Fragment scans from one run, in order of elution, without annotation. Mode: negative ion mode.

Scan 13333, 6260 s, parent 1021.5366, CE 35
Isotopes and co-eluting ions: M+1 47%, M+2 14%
293.1212 (27)
441.3731 (25)
549.3251 (54)
579.3909 (44)
715.4366 (26)
763.5309 (28)
766.3987 (39)
774.5974 (100)
814.9635 (44)
859.2625 (57)
959.5482 (28)
961.7565 (19)
977.0648 (79)
1003.6444 (62)

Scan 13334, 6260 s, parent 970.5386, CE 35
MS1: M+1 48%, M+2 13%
595.9033 (100)
926.1401 (99)

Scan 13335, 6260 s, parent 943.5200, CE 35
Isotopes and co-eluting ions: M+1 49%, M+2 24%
287.0250 (14)
379.2972 (51)
397.2595 (75)
565.0052 (23)
630.3715 (30)
643.9843 (17)
647.0587 (19)
657.5567 (81)
675.4205 (25)
755.7657 (28)
901.7455 (31)
905.3164 (52)
908.3270 (100)
926.7413 (97)

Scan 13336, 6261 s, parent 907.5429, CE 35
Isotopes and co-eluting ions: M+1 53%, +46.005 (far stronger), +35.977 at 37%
278.2949 (54)
380.2084 (37)
398.0644 (31)
399.1080 (37)
629.6126 (53)
631.3347 (63)
655.6832 (98)
659.1590 (32)
683.5146 (54)
843.0660 (26)
844.9936 (29)
868.6955 (38)
891.4483 (66)
894.1710 (100)

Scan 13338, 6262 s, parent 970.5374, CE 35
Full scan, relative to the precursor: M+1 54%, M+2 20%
421.1549 (26)
526.3657 (28)
561.6318 (100)
873.9952 (28)
883.7609 (90)
891.6859 (27)
926.8190 (28)
951.0910 (47)
953.7137 (43)

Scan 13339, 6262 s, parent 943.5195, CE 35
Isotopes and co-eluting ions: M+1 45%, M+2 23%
380.1436 (9)
392.1824 (7)
398.3819 (22)
620.2106 (9)
631.3710 (13)
675.3739 (34)
880.9844 (100)
882.6202 (15)
885.6094 (13)
898.7139 (18)
900.7805 (47)
924.8843 (37)
927.1264 (11)
928.0253 (29)

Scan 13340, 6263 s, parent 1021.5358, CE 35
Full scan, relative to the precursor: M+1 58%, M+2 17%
536.4222 (12)
579.5681 (20)
691.5131 (20)
731.9052 (11)
732.5220 (100)
777.9004 (35)
809.5138 (36)
885.7145 (42)
940.8674 (14)
1003.2791 (16)

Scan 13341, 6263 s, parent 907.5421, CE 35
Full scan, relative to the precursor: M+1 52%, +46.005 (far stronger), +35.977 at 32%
278.3401 (58)
379.0840 (47)
397.0864 (39)
399.2827 (33)
469.4669 (38)
627.6832 (39)
658.1613 (51)
659.2371 (65)
809.4312 (53)
866.1082 (31)
869.1098 (32)
882.1225 (35)
891.8254 (90)
893.6851 (100)

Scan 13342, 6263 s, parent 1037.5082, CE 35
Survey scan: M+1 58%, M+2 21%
707.7125 (37)
725.6067 (98)
785.3672 (43)
848.5735 (41)
977.4055 (100)
993.8014 (38)
1021.8356 (46)

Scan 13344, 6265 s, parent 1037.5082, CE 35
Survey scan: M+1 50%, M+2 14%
417.0809 (21)
453.2601 (83)
670.8467 (24)
706.1735 (37)
865.6334 (74)
893.0991 (71)
949.2211 (100)
960.7434 (21)
976.1779 (30)
994.2614 (73)
1018.8514 (52)
1019.9205 (24)
1021.7039 (26)

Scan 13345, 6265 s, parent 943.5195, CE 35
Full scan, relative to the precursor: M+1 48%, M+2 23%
380.2849 (19)
397.4525 (9)
641.7341 (7)
647.1020 (15)
657.4276 (10)
712.8563 (7)
821.0576 (8)
841.6169 (7)
843.7888 (12)
880.9943 (100)
906.6335 (7)
913.8172 (13)
914.8153 (9)
926.6846 (15)

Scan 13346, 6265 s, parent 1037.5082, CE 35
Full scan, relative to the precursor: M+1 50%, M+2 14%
465.9387 (29)
601.7146 (37)
741.4127 (11)
777.4855 (20)
788.3445 (22)
812.2677 (100)
855.4575 (13)
891.4487 (45)
923.6270 (16)
931.0996 (100)
978.6416 (33)
1024.6372 (63)

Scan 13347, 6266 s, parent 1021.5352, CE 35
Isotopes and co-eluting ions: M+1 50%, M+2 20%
339.0165 (36)
589.4581 (17)
659.9971 (37)
677.6865 (39)
705.4064 (93)
735.7498 (19)
745.8315 (57)
755.5777 (22)
848.3556 (75)
849.9618 (24)
933.5399 (54)
957.8092 (100)
964.1722 (38)
1003.7744 (48)

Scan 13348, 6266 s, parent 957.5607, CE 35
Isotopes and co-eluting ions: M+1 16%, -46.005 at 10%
546.8048 (2)
553.0413 (2)
701.5729 (42)
702.6667 (47)
897.7874 (2)
940.8538 (100)
941.9160 (10)

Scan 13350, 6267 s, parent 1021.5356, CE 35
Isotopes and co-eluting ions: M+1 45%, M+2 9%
577.6076 (45)
919.7996 (47)
956.8821 (58)
962.1567 (65)
968.4908 (65)
978.3093 (28)
979.0408 (11)
986.4927 (51)
1004.0720 (100)
1004.7302 (27)

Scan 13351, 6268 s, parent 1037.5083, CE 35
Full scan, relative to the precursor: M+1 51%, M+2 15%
654.1422 (18)
719.8676 (41)
759.8658 (25)
784.9117 (45)
804.8826 (33)
895.9741 (100)
1018.8817 (52)

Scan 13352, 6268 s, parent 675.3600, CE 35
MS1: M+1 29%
235.1703 (3)
287.0685 (3)
305.0334 (5)
397.2574 (100)
415.1909 (42)
570.4343 (4)
591.1537 (8)
613.6215 (8)
615.6562 (7)
620.1240 (4)
631.5305 (11)
654.9738 (13)
657.2187 (20)
658.0527 (7)

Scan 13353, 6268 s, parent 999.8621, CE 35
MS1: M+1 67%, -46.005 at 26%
493.8990 (54)
559.6707 (18)
565.3746 (24)
615.5750 (31)
685.8921 (20)
729.0045 (51)
740.4282 (35)
767.4281 (30)
829.0281 (13)
941.5214 (17)
957.9551 (17)
966.5134 (16)
983.8087 (47)
984.5056 (100)

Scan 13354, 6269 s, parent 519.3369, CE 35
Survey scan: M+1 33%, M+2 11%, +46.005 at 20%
265.0807 (13)
266.1274 (3)
475.3818 (32)
476.3554 (11)
477.3163 (3)
501.3723 (100)
502.4219 (39)
503.3582 (41)
504.3439 (14)

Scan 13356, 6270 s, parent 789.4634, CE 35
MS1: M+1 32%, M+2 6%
227.1284 (7)
533.3036 (30)
534.4026 (4)
537.4156 (5)
539.2899 (100)
540.3315 (6)
551.5681 (3)
557.4846 (4)
727.6655 (3)
731.6829 (2)
744.4089 (2)
745.5679 (6)
771.3224 (7)
771.9583 (5)

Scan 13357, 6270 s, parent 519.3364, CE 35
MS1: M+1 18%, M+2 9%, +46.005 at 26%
265.0117 (14)
266.0490 (3)
475.3234 (35)
476.4391 (12)
477.4026 (2)
501.4111 (100)
502.3671 (34)
503.3680 (39)
504.4703 (11)

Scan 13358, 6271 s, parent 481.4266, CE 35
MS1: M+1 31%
419.5132 (100)
437.4088 (4)

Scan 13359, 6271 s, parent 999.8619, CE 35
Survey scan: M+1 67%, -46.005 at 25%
585.7271 (34)
709.8106 (28)
781.7700 (33)
831.6624 (100)
898.1545 (23)
939.8502 (14)
943.9250 (10)
955.9434 (24)
983.4478 (24)
984.4922 (25)

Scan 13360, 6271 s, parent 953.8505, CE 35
688.1990 (4)
699.5830 (89)
937.8632 (100)
938.4709 (5)

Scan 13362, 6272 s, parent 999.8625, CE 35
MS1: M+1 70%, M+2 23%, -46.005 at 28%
940.0012 (15)
982.5270 (100)
983.3909 (81)

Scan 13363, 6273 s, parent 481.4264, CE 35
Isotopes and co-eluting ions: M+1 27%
419.4486 (100)
437.4040 (2)
463.5107 (23)

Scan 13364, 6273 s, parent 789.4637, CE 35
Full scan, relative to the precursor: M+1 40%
226.8873 (6)
531.1680 (3)
533.2618 (42)
534.2195 (5)
537.4482 (6)
538.5011 (10)
539.2755 (100)
540.4077 (6)
705.0562 (3)
728.1503 (2)
744.6537 (3)
745.5248 (2)
771.1508 (5)
771.9668 (3)

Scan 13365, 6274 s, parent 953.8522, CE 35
699.7492 (66)
937.8474 (100)

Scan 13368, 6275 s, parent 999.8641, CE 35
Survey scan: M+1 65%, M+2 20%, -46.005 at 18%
772.7899 (11)
939.8837 (66)
970.6375 (25)
982.6002 (100)
995.2986 (20)

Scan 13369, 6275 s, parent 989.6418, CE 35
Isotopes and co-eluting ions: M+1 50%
549.5563 (29)
619.4539 (21)
745.1343 (29)
891.6782 (20)
900.0535 (44)
928.2606 (73)
930.1022 (22)
953.6912 (47)
970.0018 (56)
971.7616 (100)
974.6353 (22)

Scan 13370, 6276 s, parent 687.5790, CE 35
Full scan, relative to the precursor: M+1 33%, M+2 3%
537.0004 (2)
546.4359 (3)
604.0090 (3)
605.1701 (3)
625.5561 (4)
641.4795 (5)
642.5949 (100)
643.7294 (4)
650.7661 (2)
670.8174 (3)
671.5037 (2)

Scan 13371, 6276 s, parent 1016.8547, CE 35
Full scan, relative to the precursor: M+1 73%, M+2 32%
700.5325 (14)
761.1307 (28)
762.4532 (24)
765.5723 (8)
815.1644 (14)
918.6180 (12)
977.8262 (14)
998.3911 (11)
999.3199 (39)
1000.5321 (100)

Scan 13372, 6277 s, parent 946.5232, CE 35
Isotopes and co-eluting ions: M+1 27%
287.2002 (59)
399.4092 (23)
587.7889 (39)
675.3409 (35)
734.5193 (46)
757.6276 (22)
770.3376 (61)
773.8441 (18)
880.8897 (24)
883.8277 (24)
885.5146 (33)
901.9452 (80)
902.5538 (79)
928.0615 (100)

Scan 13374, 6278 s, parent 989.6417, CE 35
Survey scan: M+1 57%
843.6733 (64)
864.7865 (72)
971.3575 (100)

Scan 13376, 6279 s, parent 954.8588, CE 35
699.6323 (77)
700.6752 (56)
908.1893 (13)
937.7863 (70)
938.8325 (100)

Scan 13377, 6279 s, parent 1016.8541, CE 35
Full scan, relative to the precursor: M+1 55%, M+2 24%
531.4799 (31)
687.6523 (34)
700.8186 (100)
761.5998 (17)
762.6414 (17)
763.8829 (25)
939.3213 (89)
946.8690 (26)
972.7383 (43)
977.0696 (17)
980.8960 (17)
1001.0770 (79)

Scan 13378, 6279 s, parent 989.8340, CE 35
453.1037 (45)
737.6572 (100)
801.8684 (92)
837.0609 (59)
946.3418 (56)
971.5590 (91)
985.8761 (30)

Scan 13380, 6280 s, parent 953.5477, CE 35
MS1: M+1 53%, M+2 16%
699.7072 (73)
937.8445 (100)

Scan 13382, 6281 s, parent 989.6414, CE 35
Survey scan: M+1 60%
352.4110 (100)
395.3461 (22)
439.1077 (27)
592.5942 (22)
712.5662 (22)
724.3690 (25)
789.5671 (40)
883.1525 (56)
887.0536 (71)
903.8438 (26)
921.1267 (23)
930.8257 (29)
969.9683 (22)
972.7137 (77)

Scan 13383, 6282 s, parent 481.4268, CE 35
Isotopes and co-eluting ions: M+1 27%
419.4981 (100)
420.4803 (99)
463.4845 (20)
464.4623 (20)

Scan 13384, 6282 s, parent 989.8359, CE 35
301.9337 (20)
529.0571 (65)
539.4597 (44)
562.5293 (23)
604.4923 (26)
703.5439 (25)
811.9185 (45)
905.1385 (28)
909.4147 (22)
931.7957 (100)
944.9412 (27)
960.2485 (22)
971.9866 (80)

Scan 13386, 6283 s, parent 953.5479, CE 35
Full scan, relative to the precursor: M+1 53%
699.6319 (75)
937.9753 (100)

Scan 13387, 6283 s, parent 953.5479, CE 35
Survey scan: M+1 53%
699.6379 (85)
700.6586 (8)
937.8411 (100)
938.8984 (14)

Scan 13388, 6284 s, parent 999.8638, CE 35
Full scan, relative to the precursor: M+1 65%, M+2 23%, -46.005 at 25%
460.1351 (17)
563.6315 (5)
699.3577 (17)
744.1292 (13)
750.7464 (12)
873.9678 (23)
909.4836 (20)
938.2209 (41)
955.4232 (14)
981.5851 (100)
982.7615 (29)

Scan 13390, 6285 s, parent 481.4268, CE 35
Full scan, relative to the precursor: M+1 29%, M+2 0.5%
420.5114 (100)
463.4749 (29)

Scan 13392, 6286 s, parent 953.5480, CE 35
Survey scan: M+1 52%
699.6236 (81)
700.6092 (8)
937.7864 (100)
938.8865 (14)

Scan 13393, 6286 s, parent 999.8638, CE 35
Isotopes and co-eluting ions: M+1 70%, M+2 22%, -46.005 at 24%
378.9405 (10)
399.2628 (22)
634.0037 (9)
770.3692 (16)
851.5833 (32)
870.1671 (20)
940.6643 (23)
943.1119 (29)
955.9557 (11)
981.5779 (100)
982.5267 (43)
987.5638 (24)

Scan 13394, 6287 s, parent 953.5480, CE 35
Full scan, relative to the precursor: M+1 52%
699.8303 (29)
700.6902 (62)
701.6843 (4)
938.8214 (100)
939.9400 (7)

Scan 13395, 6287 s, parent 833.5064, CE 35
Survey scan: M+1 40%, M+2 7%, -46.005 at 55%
577.4852 (34)
579.5046 (18)
643.5320 (18)
677.6817 (27)
701.4363 (16)
725.8010 (15)
771.0665 (27)
773.5313 (26)
787.4647 (100)
788.4943 (42)
789.6149 (41)
814.6792 (32)
815.7226 (88)
817.6336 (21)

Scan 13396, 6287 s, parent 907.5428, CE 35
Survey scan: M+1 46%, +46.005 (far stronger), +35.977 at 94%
661.6470 (27)
679.8094 (44)
689.1524 (41)
732.1273 (64)
777.5793 (40)
788.1749 (100)
819.8207 (34)
846.6529 (50)
849.8239 (30)
865.3765 (28)
875.4454 (44)
878.9318 (46)
887.2395 (48)
889.0815 (60)

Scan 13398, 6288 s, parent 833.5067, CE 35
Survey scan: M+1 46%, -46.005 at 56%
535.6714 (8)
577.3056 (11)
705.7586 (9)
771.4534 (15)
773.3864 (22)
775.1841 (15)
779.4739 (14)
787.4804 (100)
788.3973 (21)
789.6630 (32)
793.0663 (12)
797.7618 (10)
815.6602 (77)
817.3679 (21)

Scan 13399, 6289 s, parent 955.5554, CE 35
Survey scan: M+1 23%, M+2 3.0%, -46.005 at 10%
699.6722 (24)
700.6075 (67)
701.6041 (5)
938.8013 (100)
939.9473 (7)

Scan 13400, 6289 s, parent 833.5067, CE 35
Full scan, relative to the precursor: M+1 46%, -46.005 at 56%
662.6140 (27)
772.2679 (20)
773.6933 (33)
774.9827 (21)
788.2119 (56)
788.8401 (100)
789.8865 (71)
790.7051 (54)
798.6066 (20)
815.1732 (76)
815.8701 (92)
816.7609 (59)
817.7401 (20)
818.9453 (22)

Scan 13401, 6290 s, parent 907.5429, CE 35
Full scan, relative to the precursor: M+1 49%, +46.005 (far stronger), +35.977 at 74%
285.2195 (54)
654.0949 (25)
748.7785 (100)
749.6924 (41)
776.2122 (85)
785.6765 (47)
792.0764 (46)
801.7968 (38)
848.1209 (33)
876.4699 (39)
892.7982 (68)
904.7080 (75)

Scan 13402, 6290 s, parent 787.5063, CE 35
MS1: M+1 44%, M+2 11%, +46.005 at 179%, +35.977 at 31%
225.0765 (6)
273.3417 (3)
277.3044 (36)
291.2568 (100)
509.3267 (23)
527.2427 (20)
531.3159 (21)
532.4159 (3)
537.4078 (76)
538.4656 (4)
551.5777 (3)
741.3729 (3)
742.2431 (3)
769.5617 (3)

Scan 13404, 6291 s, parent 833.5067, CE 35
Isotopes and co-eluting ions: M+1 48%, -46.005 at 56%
475.4768 (11)
579.4807 (28)
675.7781 (14)
685.3098 (11)
717.7610 (10)
773.7665 (29)
775.1265 (14)
780.5088 (21)
788.5241 (100)
789.7059 (11)
790.5701 (47)
815.6469 (56)
816.7112 (50)
819.5527 (24)

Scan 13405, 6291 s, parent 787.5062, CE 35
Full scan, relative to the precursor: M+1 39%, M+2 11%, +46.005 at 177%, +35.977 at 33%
225.0050 (7)
273.1381 (4)
277.2176 (51)
291.2062 (100)
413.3505 (2)
509.2340 (36)
527.2836 (19)
531.2728 (34)
537.3220 (72)
538.2680 (5)
551.3907 (3)
741.2884 (4)
743.6898 (4)
769.3676 (3)

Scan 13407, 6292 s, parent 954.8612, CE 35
699.6034 (28)
700.6779 (81)
938.4495 (34)
939.0567 (100)

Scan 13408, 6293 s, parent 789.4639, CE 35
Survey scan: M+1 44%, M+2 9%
227.0872 (7)
293.1938 (3)
533.3770 (40)
534.2889 (20)
539.2829 (100)
540.4184 (65)
552.3162 (2)
557.5232 (3)
727.6927 (4)
743.7333 (2)
745.5500 (5)
771.9092 (15)
772.6320 (4)
775.5573 (2)

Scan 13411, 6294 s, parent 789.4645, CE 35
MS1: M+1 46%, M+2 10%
227.1248 (7)
292.3274 (2)
533.3135 (40)
534.3367 (22)
535.3862 (2)
539.2858 (100)
540.3068 (68)
541.2690 (4)
557.6431 (2)
745.8270 (3)
771.5228 (7)

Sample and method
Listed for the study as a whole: Petroselinum crispum, blank sample
MS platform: LTQ-FT (Thermo Fisher Scientific)
Sample: treatment: greenhouse grown, 34S labeled; tissue: shoot; organism: Petroselinum crispum; cultivar: Paramount
Title: LC-MS analysis of parsley
